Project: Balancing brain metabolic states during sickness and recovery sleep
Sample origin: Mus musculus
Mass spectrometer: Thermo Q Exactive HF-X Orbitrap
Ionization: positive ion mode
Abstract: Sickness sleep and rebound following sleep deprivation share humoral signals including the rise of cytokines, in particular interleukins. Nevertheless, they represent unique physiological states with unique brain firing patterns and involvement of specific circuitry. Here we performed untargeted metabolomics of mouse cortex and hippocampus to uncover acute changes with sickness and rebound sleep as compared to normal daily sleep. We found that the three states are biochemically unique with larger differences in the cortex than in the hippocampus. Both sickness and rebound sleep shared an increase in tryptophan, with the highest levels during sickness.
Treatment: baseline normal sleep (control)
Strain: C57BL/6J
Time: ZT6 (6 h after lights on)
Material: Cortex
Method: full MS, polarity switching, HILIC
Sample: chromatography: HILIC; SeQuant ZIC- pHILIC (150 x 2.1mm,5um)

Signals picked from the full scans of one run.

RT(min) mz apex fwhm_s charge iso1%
3.99 67.2755 7.2e5 7 - -
3.99 110.0712 5.6e5 4 - -
3.99 391.2836 4.7e5 68 - -
3.99 136.0866 3.6e5 8 - -
3.99 117.0909 3.1e5 206 - -
4.01 98.0712 1.3e6 4 - -
4.01 268.0777 8.2e5 20 - -
4.01 140.0818 7.5e5 4 - -
4.01 95.0603 7.0e5 17 - -
4.01 84.0556 6.2e5 6 - -
4.01 151.1117 4.9e5 56 - -
4.01 212.0894 4.5e5 29 - -
4.01 280.1619 4.1e5 119 - -
4.01 136.0498 3.1e5 9 - -
4.01 429.0882 3.0e5 57 - -
4.01 450.0542 3.0e5 21 - -
4.02 141.0658 6.0e6 10 1 8
4.02 268.1383 4.6e6 10 1 13
4.02 268.0922 1.6e6 24 - -
4.02 372.0772 1.3e6 25 - -
4.02 136.0743 1.0e6 9 - -
4.02 268.1835 7.8e5 6 - -
4.02 461.1805 6.8e5 22 - -
4.02 268.1276 6.7e5 22 - -
4.02 212.1192 3.9e5 20 - -
4.02 125.0960 3.9e5 34 - -
4.02 272.5978 3.1e5 18 - -
4.02 312.1104 3.0e5 17 - -
4.02 111.0804 3.0e5 66 - -
4.04 119.0352 1.6e6 17 - -
4.04 390.0876 1.3e6 25 - -
4.04 327.0075 6.2e5 274 - -
4.04 647.4577 5.2e5 62 - -
4.04 383.2170 4.0e5 80 - -
4.04 610.1832 3.8e5 12 - -
4.04 339.3447 3.5e5 30 - -
4.04 365.2066 3.0e5 27 - -
4.04 538.1618 2.9e5 34 - -
4.06 67.0253 6.3e6 19 - -
4.06 294.1000 1.8e6 19 - -
4.06 269.1142 5.9e5 12 - -
4.06 269.0707 5.2e5 13 - -
4.06 463.1459 4.0e5 20 - -
4.06 304.2478 3.8e5 47 - -
4.06 155.1066 3.7e5 88 - -
4.06 389.0912 3.6e5 27 - -
4.06 468.0650 3.2e5 16 - -
4.06 542.1894 3.0e5 11 - -
4.06 220.1819 2.9e5 46 - -
4.08 543.1854 1.2e6 11 1 22
4.08 136.0582 1.1e6 4 - -
4.08 269.3845 6.6e5 16 - -
4.08 266.8319 6.3e5 16 - -
4.08 79.0211 5.0e5 186 - -
4.08 109.1011 5.0e5 110 - -
4.08 219.1742 4.2e5 270 - -
4.08 178.0714 3.4e5 10 - -
4.10 137.0587 2.6e6 18 1 6
4.10 67.2756 8.8e5 13 - -
4.10 67.2759 6.7e5 7 - -
4.10 293.1037 4.9e5 19 - -
4.10 137.0457 3.4e5 17 - -
4.10 180.1593 3.3e5 207 - -
4.12 268.0682 4.4e6 11 - -
4.12 272.0961 1.5e6 15 - -
4.12 268.1195 1.2e6 13 - -
4.12 268.0859 1.1e6 11 - -
4.12 268.1297 1.1e6 16 - -
4.12 314.1462 4.7e5 136 - -
4.12 320.2427 3.8e5 15 - -
4.12 196.0802 3.6e5 19 - -
4.14 268.1412 2.8e6 9 1 12
4.14 172.2059 9.6e5 17 - -
4.14 214.0990 5.1e5 28 - -
4.14 271.5977 3.9e5 12 - -
4.14 168.1230 3.8e5 16 - -
4.16 104.0705 5.3e6 7 - -
4.16 268.0803 1.0e6 9 - -
4.16 111.1168 6.6e5 30 - -
4.16 149.1172 4.8e5 245 - -
4.16 136.0547 3.3e5 17 - -
4.16 212.1211 2.9e5 32 - -
4.17 213.0943 4.1e5 17 - -
4.17 371.0808 3.0e5 25 - -
4.17 356.2870 3.0e5 112 - -
4.19 136.0586 9.7e5 9 - -
4.19 163.1327 8.4e5 354 - -
4.19 212.0890 4.8e5 8 - -
4.19 119.0855 3.0e5 167 - -
4.21 125.0709 4.9e6 4 - -
4.21 171.1127 3.9e6 37 - -
4.21 98.0713 2.8e6 4 - -
4.21 101.0709 1.7e6 27 - -
4.21 112.0869 1.6e6 4 - -
4.21 110.0713 1.1e6 4 - -
4.21 122.0713 1.1e6 9 - -
4.21 140.0818 9.8e5 4 - -
4.21 84.0556 8.1e5 4 - -
4.21 113.0709 8.0e5 11 - -
4.21 195.0878 6.1e5 45 - -
4.21 112.0505 5.2e5 6 - -
4.21 138.0670 4.3e5 16 - -
4.21 209.1030 4.0e5 15 - -
4.21 167.0925 3.9e5 8 - -
4.21 117.0658 3.5e5 25 - -
4.23 179.0484 3.9e5 23 - -
4.23 251.0465 3.2e5 23 - -
4.25 137.0808 3.3e6 5 - -
4.25 268.0711 7.1e5 7 - -
4.25 249.1845 3.5e5 209 - -
4.27 168.0688 3.1e5 53 - -
4.29 135.1015 3.8e6 31 - -
4.29 258.1696 5.2e5 11 - -
4.31 85.0760 5.0e6 5 - -
4.31 125.0709 4.4e6 11 - -
4.31 83.0603 2.8e6 5 - -
4.31 154.1073 1.6e6 6 - -
4.31 98.0712 1.4e6 6 - -
4.31 99.0552 1.1e6 5 - -
4.31 76.0393 6.1e5 6 - -
4.31 115.0632 6.0e5 15 - -
4.31 276.1801 3.2e5 9 - -
4.31 128.1185 2.9e5 6 - -
4.32 368.1368 3.4e5 14 - -
4.36 114.0765 4.6e5 11 - -
4.38 317.0992 4.6e6 15 1 10
4.38 83.0491 2.7e6 5 - -
4.38 199.0365 6.9e5 16 - -
4.38 123.1168 5.3e5 19 - -
4.38 114.0759 5.2e5 18 - -
4.38 114.0564 4.7e5 14 - -
4.38 206.1022 3.5e5 21 - -
4.38 331.2222 3.3e5 12 - -
4.40 135.1015 3.4e6 11 - -
4.40 412.1628 1.3e6 18 1 19
4.40 159.0651 3.5e5 38 - -
4.40 411.1663 3.1e5 21 - -
4.42 281.1399 5.1e6 5 - -
4.42 210.1143 4.0e5 9 - -
4.44 258.0807 9.1e5 32 - -
4.46 137.0776 5.1e5 5 - -
4.48 71.0491 5.3e6 6 - -
4.48 254.1403 3.0e6 12 - -
4.48 237.1138 2.1e6 11 1 9
4.48 253.1439 7.1e5 11 - -
4.48 236.1173 4.9e5 12 - -
4.48 115.0865 4.6e5 11 - -
4.48 137.0762 4.0e5 9 - -
4.49 171.1127 4.4e6 16 - -
4.49 160.0968 2.4e6 7 - -
4.49 137.0933 7.1e5 7 - -
4.51 125.0709 4.1e6 8 - -
4.51 137.0940 7.8e5 5 - -
4.51 137.0778 7.6e5 3 - -
4.53 137.0687 6.7e5 9 - -
4.55 241.2033 1.5e6 23 - -
4.55 137.0846 1.1e6 6 - -
4.55 137.0857 4.7e5 7 - -
4.55 72.0524 4.1e5 21 - -
4.55 451.2451 2.9e5 13 - -
4.57 171.1126 5.6e6 4 - -
4.57 384.2028 3.7e6 21 1 14
4.57 135.1015 3.3e6 11 - -
4.57 303.1216 2.9e6 12 1 13
4.57 423.1821 2.2e6 20 1 15
4.57 383.2065 7.5e5 24 - -
4.57 302.1253 7.0e5 12 - -
4.57 319.0955 4.8e5 13 - -
4.57 281.1466 4.4e5 8 - -
4.57 186.0931 3.8e5 15 - -
4.57 447.1806 3.4e5 10 - -
4.59 159.0627 2.2e6 16 - -
4.59 132.1018 1.5e6 16 - -
4.61 160.0967 4.3e6 16 - -
4.61 80.0494 1.3e6 22 - -
4.61 84.0524 8.3e5 20 - -
4.61 663.4527 4.1e5 114 - -
4.63 171.1126 5.3e6 9 - -
4.63 112.0756 8.3e5 19 - -
4.63 245.1188 7.4e5 20 1 17
4.63 187.1075 5.1e5 13 - -
4.63 105.0739 5.0e5 29 - -
4.63 215.1083 4.2e5 19 - -
4.63 111.0440 4.2e5 15 - -
4.64 228.2319 1.9e6 25 1 14
4.64 139.0850 1.4e6 19 - -
4.64 158.1175 1.3e6 21 - -
4.64 137.0837 1.2e6 17 - -
4.64 89.0596 9.9e5 24 - -
4.64 137.0778 9.6e5 13 - -
4.64 241.7050 4.9e5 28 - -
4.64 271.0920 4.2e5 15 - -
4.64 154.1033 2.9e5 16 - -
4.66 155.1106 2.5e6 21 - -
4.66 137.0936 1.4e6 10 - -
4.66 166.0722 1.3e6 15 - -
4.66 262.1329 7.0e5 20 - -
4.66 266.1231 5.9e5 17 - -
4.66 137.0763 5.3e5 9 - -
4.66 442.2253 3.8e5 18 - -
